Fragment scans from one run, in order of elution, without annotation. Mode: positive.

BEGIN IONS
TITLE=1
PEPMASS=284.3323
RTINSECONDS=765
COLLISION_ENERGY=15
102.1179 11
113.0000 5
130.8401 4
162.0995 8
167.8174 5
201.1393 13
206.1736 4
206.8120 6
209.0598 4
210.8067 4
240.2335 14
242.0969 5
246.1640 8
253.1884 11
257.3245 5
264.2331 8
284.3307 100
END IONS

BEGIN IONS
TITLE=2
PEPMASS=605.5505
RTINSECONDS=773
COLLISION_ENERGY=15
51.9213 22
64.9825 15
66.9516 19
95.9082 23
113.9668 16
114.1048 14
136.0623 24
138.1307 15
143.9444 30
143.9825 17
181.1412 15
206.8421 14
253.2724 20
264.2675 73
265.2711 14
275.1940 15
276.7449 18
288.3365 14
311.3024 17
313.8150 19
341.2666 18
358.8706 29
391.1752 16
393.7244 16
394.1012 15
411.0016 14
447.9059 14
459.0715 18
460.0692 16
462.1941 30
466.9462 15
519.4481 17
522.4349 40
547.3272 22
594.1078 18
605.5517 100
END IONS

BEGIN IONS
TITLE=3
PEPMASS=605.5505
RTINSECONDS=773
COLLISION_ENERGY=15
81.0689 6
93.0712 7
121.1029 9
184.0711 8
199.7774 6
225.0836 10
230.9269 6
236.1479 6
252.2639 8
252.2727 14
264.2686 81
265.2509 8
265.2661 14
265.2743 8
292.0495 12
336.9565 9
341.3591 6
375.3643 8
380.2368 6
386.1642 7
407.0399 8
413.2733 8
420.2990 6
451.7114 6
457.2876 13
482.3484 11
500.4716 11
538.2754 6
538.3909 8
574.9153 11
575.5932 9
575.6027 8
581.8232 8
591.1804 6
602.9326 9
605.5477 100
END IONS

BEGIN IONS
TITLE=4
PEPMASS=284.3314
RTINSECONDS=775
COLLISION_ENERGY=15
64.0853 2
66.0199 2
74.9374 2
75.9798 1
78.0051 2
84.0636 2
85.9173 2
92.8762 2
120.8715 2
122.9429 3
134.1143 2
135.1613 3
152.0479 2
157.8572 2
159.9475 2
168.2021 2
175.1901 1
184.1671 3
188.1079 2
189.2109 3
195.9182 3
198.8749 3
203.1926 2
213.8167 3
229.8101 3
232.9507 4
233.7466 3
237.2077 2
240.2334 2
247.2408 2
264.0553 1
267.2663 2
267.2762 2
268.0204 1
278.2536 2
284.3304 100
END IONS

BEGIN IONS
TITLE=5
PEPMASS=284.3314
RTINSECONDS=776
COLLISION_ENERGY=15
57.0709 2
89.0046 1
109.0711 1
121.0950 1
123.0547 1
138.9135 1
167.9529 1
178.0793 1
180.9707 2
191.2201 1
209.9688 1
217.0203 1
218.0889 1
221.1432 1
227.1176 2
229.1092 2
236.2643 2
237.8455 2
241.2398 1
265.3033 1
277.8237 1
284.3321 100
END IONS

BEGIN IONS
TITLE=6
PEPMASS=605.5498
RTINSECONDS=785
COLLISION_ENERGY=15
63.9334 13
74.9148 12
79.8729 11
109.1138 17
116.9586 18
118.8472 13
155.0191 14
158.0951 17
179.1760 14
264.2690 100
265.2713 19
265.2776 24
284.2856 15
299.3343 11
312.0094 11
316.2531 12
324.9966 17
330.2660 21
334.3307 13
340.3495 27
341.0936 19
344.6615 11
348.8678 22
351.7572 21
369.2975 13
378.8226 12
401.1633 12
433.3037 12
438.6765 11
465.5460 20
474.2357 15
491.7721 11
512.4424 12
543.0347 16
546.2865 12
605.5464 80
END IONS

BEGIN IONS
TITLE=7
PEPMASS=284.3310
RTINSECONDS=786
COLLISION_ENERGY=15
53.0588 3
54.9514 2
60.9576 1
63.0911 3
64.9596 1
81.9400 2
92.0077 2
93.0298 2
95.9329 2
106.0871 1
106.1079 1
113.1354 2
116.1135 1
122.1051 2
124.0754 2
127.1578 2
143.0614 2
153.9454 2
162.1286 3
175.1457 3
186.0556 3
186.1554 2
197.0849 2
205.1364 4
212.8500 2
225.0011 9
227.0739 2
246.2729 2
246.8502 1
247.7933 1
257.7544 3
266.7615 2
268.3131 2
276.0400 1
278.1422 3
284.3304 100
END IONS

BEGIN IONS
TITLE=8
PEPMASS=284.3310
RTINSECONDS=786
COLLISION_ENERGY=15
71.9945 1
79.0554 1
84.1045 1
116.0616 1
119.8512 1
128.1468 1
133.0990 3
141.0100 1
156.0958 1
186.1164 1
200.1532 1
238.9883 2
241.1321 1
241.2338 1
258.0137 2
262.0557 2
282.7023 1
284.3314 100
END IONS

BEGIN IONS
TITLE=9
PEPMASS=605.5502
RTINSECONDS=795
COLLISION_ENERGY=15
69.9856 8
70.9382 17
81.0716 9
125.9396 11
192.0423 14
206.1437 8
209.9194 9
217.1720 18
229.1424 10
251.0311 7
252.2677 14
264.2689 100
265.2752 8
270.3021 9
288.7589 8
289.0374 11
293.3370 10
359.1599 8
393.9756 7
395.9181 8
435.0711 10
453.1013 7
454.2495 7
470.7278 11
486.7450 8
490.3609 10
513.4380 8
515.7194 15
541.1955 12
543.6080 8
548.6542 9
557.6344 9
592.0214 9
593.0560 8
603.7549 7
605.5485 57
END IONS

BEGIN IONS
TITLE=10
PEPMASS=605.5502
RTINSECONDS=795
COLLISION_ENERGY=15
56.9821 9
76.0355 7
79.0547 4
125.0574 13
142.1665 5
179.1406 6
187.1464 7
225.2053 7
252.2709 18
264.2622 15
264.2691 65
265.2737 33
283.2805 8
352.2405 4
364.7843 6
371.9338 5
379.9109 22
397.0479 6
399.1727 5
433.7812 7
445.0779 10
477.2537 6
495.9001 5
515.8203 7
523.0610 5
532.1066 6
539.5845 7
545.2333 13
558.5134 12
559.3768 6
568.6086 6
584.9907 5
586.7312 6
590.3951 4
593.0853 7
605.5535 100
END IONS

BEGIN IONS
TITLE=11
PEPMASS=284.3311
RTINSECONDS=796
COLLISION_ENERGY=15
56.9444 2
67.0550 3
81.9089 2
92.9152 1
95.0849 2
111.9928 3
112.0493 2
125.8713 2
136.8236 1
138.9165 3
151.8926 1
155.8051 2
166.1876 1
180.7825 2
181.1960 1
198.1794 1
200.0946 3
217.2505 1
218.8845 2
219.9811 1
221.7577 1
228.7876 2
230.0247 1
231.0145 1
235.0616 1
250.0887 2
250.9919 2
251.8786 2
254.0899 1
257.2051 2
259.0236 2
273.8694 1
278.1509 2
279.7639 2
280.9224 1
284.3318 100
END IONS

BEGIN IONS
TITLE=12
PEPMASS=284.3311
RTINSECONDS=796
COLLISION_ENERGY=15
107.0492 1
107.9368 2
136.0516 1
157.1512 1
171.1967 2
184.0207 2
192.1849 1
201.0572 1
209.2032 1
210.8097 1
228.8008 1
237.9728 2
251.0622 2
254.7800 1
266.2246 1
272.7672 1
284.3315 100
END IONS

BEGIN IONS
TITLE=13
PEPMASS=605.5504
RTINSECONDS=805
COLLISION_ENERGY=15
68.8964 6
79.9076 7
81.8877 7
92.8617 9
122.8598 5
184.0753 7
193.2337 5
224.7591 6
252.2722 8
257.0774 7
264.2699 100
265.2682 18
265.2741 10
269.7083 13
282.2755 10
287.0116 6
294.2139 7
305.8314 6
331.2519 7
334.2737 6
341.0886 8
357.3238 7
358.9936 6
391.7920 8
411.6996 6
425.9948 8
444.3971 8
453.3470 8
493.5703 8
508.7441 6
534.6832 9
566.5980 8
575.5978 12
582.7764 6
592.1219 6
605.5511 56
END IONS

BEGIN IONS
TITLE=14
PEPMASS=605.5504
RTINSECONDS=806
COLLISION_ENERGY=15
56.0482 8
111.8750 9
123.0909 6
189.8291 7
225.1369 15
253.9155 7
264.0563 6
264.2694 100
265.2537 9
265.2726 19
265.2816 7
266.2550 9
273.0287 6
282.2786 17
292.0539 8
300.0909 6
323.3540 12
365.9641 6
373.1275 8
373.9410 7
377.2383 6
398.9250 9
422.9179 9
437.6562 9
464.4749 10
471.3698 19
492.2326 7
494.5908 7
511.3600 7
516.7513 9
539.7267 9
548.7053 6
551.3037 20
551.9031 10
586.5883 10
605.5526 81
END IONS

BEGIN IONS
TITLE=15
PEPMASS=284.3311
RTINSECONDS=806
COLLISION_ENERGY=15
55.0729 3
64.0477 6
65.9409 3
71.8975 3
72.9087 4
76.1017 4
82.1002 4
97.1192 3
106.9156 7
110.1054 3
137.0671 3
145.8306 3
148.9723 3
151.8349 4
155.8361 4
162.1050 3
179.1012 4
186.8836 6
191.9182 3
208.0730 4
209.0027 3
209.1221 4
217.9469 10
219.1877 7
225.9532 4
226.8774 4
229.1365 3
236.9121 4
238.2985 4
240.2058 6
245.7457 4
245.8577 5
251.0680 4
272.7458 7
278.2085 5
284.3320 100
END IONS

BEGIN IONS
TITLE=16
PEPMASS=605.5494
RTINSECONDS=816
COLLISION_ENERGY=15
56.0314 13
77.9058 12
129.0119 14
135.1177 22
140.0078 14
173.0721 13
189.0728 12
196.2364 18
199.7786 14
222.9344 19
223.8266 14
232.0377 14
238.8544 12
264.2676 100
265.2721 35
270.3336 19
281.0738 25
282.2809 13
315.2556 12
324.1118 96
330.1675 12
334.7455 13
338.1049 25
342.4186 12
359.2821 37
385.9373 17
454.1360 16
466.7231 16
470.5381 12
510.5893 16
519.5905 14
549.2166 12
564.5664 13
570.0738 23
591.7082 17
605.5531 82
END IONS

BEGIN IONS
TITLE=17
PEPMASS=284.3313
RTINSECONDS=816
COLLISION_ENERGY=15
51.0139 7
59.0332 3
91.9397 8
94.9601 4
103.9687 4
106.1314 5
112.8422 5
115.0864 4
115.8451 5
116.1500 4
118.1014 4
139.9396 4
140.0515 6
143.8394 4
144.0033 4
152.0835 5
157.1375 5
178.0798 4
183.1217 6
184.0382 18
188.1688 4
196.0559 4
199.8735 5
203.8000 3
207.2434 4
207.9740 6
209.1227 4
217.1978 5
230.0731 4
239.2554 4
241.2371 3
244.1092 5
244.1699 5
265.2510 8
278.9727 4
284.3302 100
END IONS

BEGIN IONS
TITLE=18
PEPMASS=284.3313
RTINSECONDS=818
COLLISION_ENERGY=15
65.0385 3
144.0480 4
147.1057 3
171.0975 2
189.1467 3
227.8763 4
243.1024 5
246.1503 2
284.3321 100
END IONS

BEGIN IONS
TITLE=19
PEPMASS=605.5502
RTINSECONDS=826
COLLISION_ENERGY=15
87.9722 25
95.0145 9
96.9685 11
107.0840 10
121.1034 11
125.0667 10
135.1161 9
150.9612 8
160.0165 9
160.9218 10
185.9351 9
207.0580 9
232.9228 16
234.9434 12
264.2686 100
264.2752 21
265.2729 26
266.2736 16
277.2180 16
282.2791 11
306.1394 15
331.2185 8
332.8769 8
334.2383 9
340.3611 9
364.2363 8
371.6770 11
374.2215 18
418.9627 9
481.1105 14
543.2217 12
548.6851 9
565.1277 10
565.9332 11
578.6891 12
605.5532 93
END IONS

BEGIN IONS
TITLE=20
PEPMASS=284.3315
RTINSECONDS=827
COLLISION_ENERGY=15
52.9512 5
56.9817 4
57.9773 4
67.9900 5
72.0503 5
73.9292 5
85.0263 4
87.0139 4
87.9600 4
95.1157 11
107.9137 4
135.1454 4
145.9653 4
152.8235 9
157.9551 4
166.8166 6
168.1038 5
170.1129 4
171.9795 6
203.1069 6
206.1861 6
206.2066 7
209.8321 7
224.1429 12
226.2230 4
245.2591 4
250.0928 6
253.7208 4
254.1458 4
255.7472 5
257.2702 7
275.0147 7
275.7933 5
275.9279 5
281.1143 5
284.3301 100
END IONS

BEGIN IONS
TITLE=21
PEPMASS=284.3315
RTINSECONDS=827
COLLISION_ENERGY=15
85.0996 11
93.0699 5
95.0880 4
124.1171 7
140.9006 2
156.0432 3
163.8714 3
168.7963 3
169.0855 2
179.2292 4
184.1700 7
190.1610 5
197.0827 4
207.9285 6
215.0325 11
228.2310 2
250.7962 2
258.2279 4
269.3356 9
272.0724 37
273.0273 5
284.3322 100
END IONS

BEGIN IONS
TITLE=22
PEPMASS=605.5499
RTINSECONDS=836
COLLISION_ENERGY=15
71.0500 6
112.0772 6
114.0354 6
123.1213 6
124.0763 11
146.1317 5
149.0415 7
192.0433 33
210.0532 6
222.0540 8
240.1228 67
249.2461 6
254.0213 9
264.0598 19
264.0677 22
264.2689 87
264.8391 45
265.2544 7
265.2669 8
265.2744 9
282.2744 17
286.2963 8
294.9514 6
309.3626 7
323.0232 9
323.0847 10
330.2522 6
340.3085 10
341.0892 25
363.8226 5
401.2404 6
423.5008 18
509.2885 10
554.6295 6
587.9550 9
605.5510 100
END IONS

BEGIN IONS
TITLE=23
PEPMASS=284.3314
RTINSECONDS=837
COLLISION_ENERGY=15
56.0167 5
60.0800 7
61.9440 4
74.9677 4
85.9031 5
91.9012 5
93.9201 5
102.8599 5
139.9397 6
156.9705 5
157.9394 10
160.8219 5
172.9737 6
174.2027 4
175.9346 7
184.2179 6
190.1546 10
201.2092 5
207.0001 5
208.9796 7
209.0950 17
216.1955 5
227.0132 6
230.0156 14
230.0655 5
239.0307 6
246.0879 4
249.0869 5
254.9218 4
255.7321 8
256.1636 6
259.3192 20
264.7616 4
265.0544 5
278.7079 5
284.3315 100
END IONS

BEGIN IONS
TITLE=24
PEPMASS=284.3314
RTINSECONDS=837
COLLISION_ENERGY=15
67.0756 5
98.1081 8
137.1077 4
147.9285 3
160.0887 3
197.9066 5
207.7613 3
215.0868 3
228.0906 6
265.1678 7
272.8488 3
284.3322 100
END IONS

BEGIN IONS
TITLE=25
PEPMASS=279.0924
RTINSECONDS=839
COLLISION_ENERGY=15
56.9474 9
105.0304 8
106.9993 6
108.1009 6
109.1030 6
119.0499 8
124.0727 12
141.0718 31
152.0427 11
152.0587 8
157.0194 8
171.0352 31
173.0526 31
173.0585 8
178.9676 6
197.0744 4
200.0912 4
200.9274 3
201.0472 100
201.2347 4
202.0481 20
202.0541 11
203.0526 5
210.0992 4
232.1055 8
244.2038 5
247.2441 3
259.0719 12
265.1852 7
279.0883 20
END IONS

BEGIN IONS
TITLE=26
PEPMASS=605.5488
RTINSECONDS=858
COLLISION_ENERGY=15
52.0251 8
67.0027 13
89.0899 9
93.0699 8
102.0025 10
153.0387 8
154.9453 15
165.0730 9
190.8684 10
196.9990 8
252.1607 10
252.2669 9
264.2685 100
265.2690 22
312.9758 9
320.6764 10
341.0949 31
347.8150 10
353.2017 12
358.2498 9
365.0874 12
376.3895 10
387.3149 12
400.9604 13
405.1346 13
414.7520 10
415.9015 8
438.7088 10
524.5435 12
527.9559 13
552.3157 9
579.5577 10
586.5894 12
594.8700 12
598.3027 17
605.5502 71
END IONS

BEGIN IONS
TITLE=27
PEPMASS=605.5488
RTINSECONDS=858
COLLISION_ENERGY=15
95.0870 8
114.0381 15
123.1149 15
131.0690 10
135.1186 6
166.0866 8
186.8657 7
192.0433 28
210.0527 6
222.0544 8
243.1182 7
248.8891 11
264.0639 20
264.2693 84
265.2734 27
278.2342 12
282.2747 7
282.2818 11
334.6854 5
341.0922 48
372.8412 6
385.9122 6
402.1941 11
442.2623 8
451.8532 6
457.8307 5
465.3279 9
472.1820 7
483.1248 8
485.7319 5
487.5744 10
546.9074 7
560.2518 7
563.6375 8
584.5076 9
605.5513 100
END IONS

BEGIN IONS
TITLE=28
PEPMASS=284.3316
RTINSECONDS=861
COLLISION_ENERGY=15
54.0510 10
57.0869 9
67.9942 10
76.9194 9
82.8736 10
82.9034 16
89.0779 12
104.9810 9
117.8888 21
123.9473 10
128.9915 12
138.9985 11
146.0621 12
151.9967 11
162.0071 12
179.1407 10
180.2206 9
187.0543 13
191.0264 12
191.2161 11
194.2001 13
194.8398 11
194.9413 11
196.8860 10
199.1136 12
200.9904 9
204.2617 21
209.8631 9
227.1288 15
231.9458 14
245.1214 11
257.1982 12
262.8671 9
274.7680 14
276.1383 10
284.3329 100
END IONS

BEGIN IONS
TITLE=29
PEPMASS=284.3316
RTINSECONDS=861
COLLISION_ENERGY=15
64.8950 5
105.0733 15
117.8913 5
131.1574 8
142.1099 5
179.9402 8
188.1469 3
212.9095 3
240.2338 9
251.2952 3
270.1399 6
270.1674 7
271.1057 6
272.8990 7
284.3314 100
END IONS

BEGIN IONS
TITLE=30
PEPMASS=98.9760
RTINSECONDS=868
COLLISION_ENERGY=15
52.0056 78
52.9449 43
53.9973 51
54.0799 53
55.0292 57
56.8930 78
56.9235 39
57.9580 61
58.0040 39
67.8900 67
67.9059 100
72.9901 65
73.9271 45
74.1054 76
77.8846 37
78.0371 41
80.0060 28
83.8694 59
86.0339 39
86.8864 35
89.9589 31
92.8699 45
96.1082 37
END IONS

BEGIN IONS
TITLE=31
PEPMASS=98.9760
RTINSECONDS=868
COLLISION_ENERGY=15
52.5076 23
52.5753 100
78.7079 28
END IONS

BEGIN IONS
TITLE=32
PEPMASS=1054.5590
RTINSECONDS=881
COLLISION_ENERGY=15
51.9004 38
53.9932 50
61.0807 100
63.0302 26
72.9065 83
112.1466 35
234.9234 32
240.0101 27
266.0476 30
269.8299 51
272.9826 35
401.8602 27
482.2734 29
666.7651 29
703.4810 29
805.0604 30
862.7761 33
894.5109 29
901.2850 49
920.3929 46
945.5241 40
958.2186 35
965.2288 40
965.3616 27
974.5222 33
983.4761 28
989.0504 35
1022.1088 26
1042.6636 52
1045.6090 57
1047.1273 31
1051.5795 27
1052.2758 58
1052.8132 31
1052.9816 36
1053.0568 29
END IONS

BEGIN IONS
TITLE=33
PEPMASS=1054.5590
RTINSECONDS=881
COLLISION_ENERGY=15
225.9010 75
436.8029 37
514.3125 35
720.5872 74
754.2037 40
779.8157 52
840.9634 34
886.2498 36
905.3818 46
924.9286 36
946.2066 68
966.9119 41
977.9805 76
996.8601 46
1004.7427 44
1008.1054 39
1008.8486 70
1011.8357 43
1012.7209 69
1015.6044 51
1019.3427 34
1020.4323 46
1021.6078 83
1023.8706 89
1035.5482 36
1041.5068 47
1041.5339 35
1044.4362 100
1045.4108 54
1047.8231 48
1048.2720 35
1050.4037 62
1050.6255 66
1050.8678 57
1052.6807 34
1052.9565 55
END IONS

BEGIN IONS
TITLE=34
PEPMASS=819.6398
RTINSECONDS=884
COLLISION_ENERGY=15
51.0431 72
54.9239 30
69.0839 28
73.9620 29
77.0792 40
97.0717 47
107.0039 30
111.9316 100
128.0930 31
157.0965 28
175.8017 28
177.9882 47
194.2123 55
196.8751 47
199.1639 37
237.7873 37
253.8496 34
265.7169 33
297.9985 61
313.7212 45
324.6592 29
343.2950 28
365.3890 58
375.0509 47
394.4612 33
402.2396 60
404.8636 28
462.1605 27
522.2615 29
539.2803 39
540.9051 35
601.1487 37
615.3807 37
663.7452 33
750.0065 36
780.4659 31
END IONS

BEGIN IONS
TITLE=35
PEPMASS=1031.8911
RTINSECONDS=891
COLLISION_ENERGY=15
55.0310 33
201.9826 47
288.3427 30
344.0138 31
399.4753 51
657.1754 39
858.0778 35
861.7821 39
878.4164 43
887.4804 35
898.8099 100
900.2685 47
906.9171 60
920.1123 59
922.8651 66
929.4473 28
931.3312 43
933.8169 28
934.3845 34
939.5474 45
944.7087 37
946.6966 37
946.7131 57
949.9564 27
960.8488 27
983.8335 36
984.0891 46
989.6607 27
1002.6327 43
1005.0208 69
1006.0524 28
1007.7996 55
1016.1005 53
1021.7454 27
1023.1967 33
1028.8558 49
END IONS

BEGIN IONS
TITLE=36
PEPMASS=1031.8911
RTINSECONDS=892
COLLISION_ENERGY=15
106.0235 71
147.0308 62
231.9157 58
332.2765 38
403.3924 29
428.4123 34
453.0831 35
681.7426 43
691.7354 29
736.2200 37
737.2640 34
805.3940 29
838.9518 49
845.8855 27
863.1034 57
881.2454 31
881.6147 49
896.3557 42
902.6766 41
905.7459 27
908.9785 30
932.8580 51
933.4150 28
945.2789 27
951.4802 42
960.1586 27
977.2905 53
982.4294 68
995.3325 34
1002.1285 27
1008.7907 50
1013.8165 27
1020.1537 47
1025.3259 81
1027.8582 100
1029.0872 74
END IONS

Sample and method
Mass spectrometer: Waters SYNAPT G2-S
